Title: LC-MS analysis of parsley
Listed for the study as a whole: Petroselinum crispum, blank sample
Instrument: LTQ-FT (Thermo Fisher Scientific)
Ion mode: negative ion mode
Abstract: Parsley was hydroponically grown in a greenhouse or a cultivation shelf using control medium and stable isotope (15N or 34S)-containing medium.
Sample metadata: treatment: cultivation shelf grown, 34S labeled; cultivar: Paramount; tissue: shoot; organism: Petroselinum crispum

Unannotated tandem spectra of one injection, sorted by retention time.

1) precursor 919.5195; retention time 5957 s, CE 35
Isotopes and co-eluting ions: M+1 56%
<peaks>
<413.3745, 6>
<431.2966, 8>
<487.3682, 10>
<505.4685, 19>
<755.6176, 5>
<773.5173, 100>
</peaks>

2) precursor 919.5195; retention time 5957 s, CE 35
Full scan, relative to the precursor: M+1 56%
<peaks>
<413.3342, 6>
<431.3770, 11>
<487.4017, 13>
<488.4902, 3>
<505.4007, 19>
<506.3933, 5>
<755.5807, 5>
<773.5472, 100>
<774.5633, 41>
</peaks>

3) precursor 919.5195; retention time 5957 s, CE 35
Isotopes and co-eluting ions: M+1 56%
<peaks>
<413.3463, 4>
<414.3581, 4>
<431.3370, 5>
<432.3321, 5>
<487.3528, 8>
<488.4064, 8>
<505.3776, 13>
<506.4000, 13>
<756.5969, 6>
<773.7358, 29>
<774.5754, 100>
<775.6073, 30>
</peaks>

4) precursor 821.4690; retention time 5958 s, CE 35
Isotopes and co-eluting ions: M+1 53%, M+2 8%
<peaks>
<249.1344, 21>
<253.1865, 5>
<289.2754, 84>
<307.3264, 21>
<485.2073, 13>
<507.2985, 24>
<508.2812, 10>
<525.2953, 34>
<526.3367, 6>
<543.3226, 14>
<547.7007, 5>
<677.5516, 5>
<757.3154, 70>
<758.3183, 24>
<774.7650, 16>
<775.3702, 100>
<776.5548, 44>
<786.6979, 12>
<787.3860, 5>
<803.6802, 12>
<804.5005, 21>
<805.3632, 3>
</peaks>

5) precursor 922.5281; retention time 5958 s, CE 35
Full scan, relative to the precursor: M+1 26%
<peaks>
<414.3047, 8>
<431.3775, 4>
<432.3486, 6>
<433.4565, 3>
<487.4183, 3>
<488.4418, 10>
<489.5133, 7>
<505.3141, 8>
<506.4828, 12>
<507.3890, 16>
<508.4364, 4>
<757.4089, 4>
<758.6349, 6>
<774.0078, 13>
<774.8326, 51>
<775.5934, 100>
<776.6003, 55>
</peaks>

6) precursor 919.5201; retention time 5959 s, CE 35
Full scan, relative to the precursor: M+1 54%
<peaks>
<413.3730, 7>
<431.3347, 8>
<487.4429, 10>
<505.3643, 18>
<755.5709, 5>
<773.5261, 100>
</peaks>

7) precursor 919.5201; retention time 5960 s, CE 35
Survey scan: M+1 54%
<peaks>
<413.3575, 5>
<431.4639, 10>
<487.4703, 9>
<488.5013, 3>
<505.3766, 19>
<506.4800, 7>
<755.5978, 5>
<756.7313, 4>
<773.5479, 100>
<774.6312, 57>
</peaks>

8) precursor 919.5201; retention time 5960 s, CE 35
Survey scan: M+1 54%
<peaks>
<413.4084, 4>
<414.3058, 4>
<431.3799, 6>
<432.4402, 4>
<487.3820, 4>
<488.4166, 7>
<505.4016, 10>
<506.3948, 12>
<756.5793, 6>
<773.5893, 22>
<774.5528, 100>
<775.5328, 24>
</peaks>

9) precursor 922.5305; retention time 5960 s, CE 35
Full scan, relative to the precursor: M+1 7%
<peaks>
<414.4007, 4>
<415.3016, 4>
<432.4518, 3>
<433.3852, 5>
<488.2940, 9>
<489.3658, 7>
<505.4324, 5>
<506.3698, 15>
<507.2948, 13>
<757.5591, 4>
<773.6240, 10>
<774.6827, 42>
<775.5500, 100>
<776.6613, 56>
</peaks>

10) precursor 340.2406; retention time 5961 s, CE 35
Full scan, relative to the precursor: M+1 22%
<peaks>
<149.0356, 100>
<174.0610, 3>
<188.0652, 14>
<189.0977, 13>
<203.2136, 11>
<256.2668, 29>
<271.1824, 22>
<295.3341, 9>
<321.2328, 8>
<322.1762, 7>
<325.0822, 4>
</peaks>

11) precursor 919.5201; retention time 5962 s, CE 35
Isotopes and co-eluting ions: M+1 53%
<peaks>
<413.3582, 6>
<431.3687, 9>
<487.3940, 11>
<488.3458, 4>
<505.3839, 19>
<506.4438, 6>
<755.6201, 4>
<773.5837, 100>
<774.5872, 44>
</peaks>

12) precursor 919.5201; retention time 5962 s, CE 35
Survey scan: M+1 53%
<peaks>
<413.4254, 5>
<414.3772, 4>
<431.3481, 6>
<432.3707, 6>
<487.3842, 7>
<488.3711, 8>
<505.4221, 13>
<506.4004, 12>
<756.5806, 6>
<773.7175, 29>
<774.5866, 100>
<775.6317, 27>
</peaks>
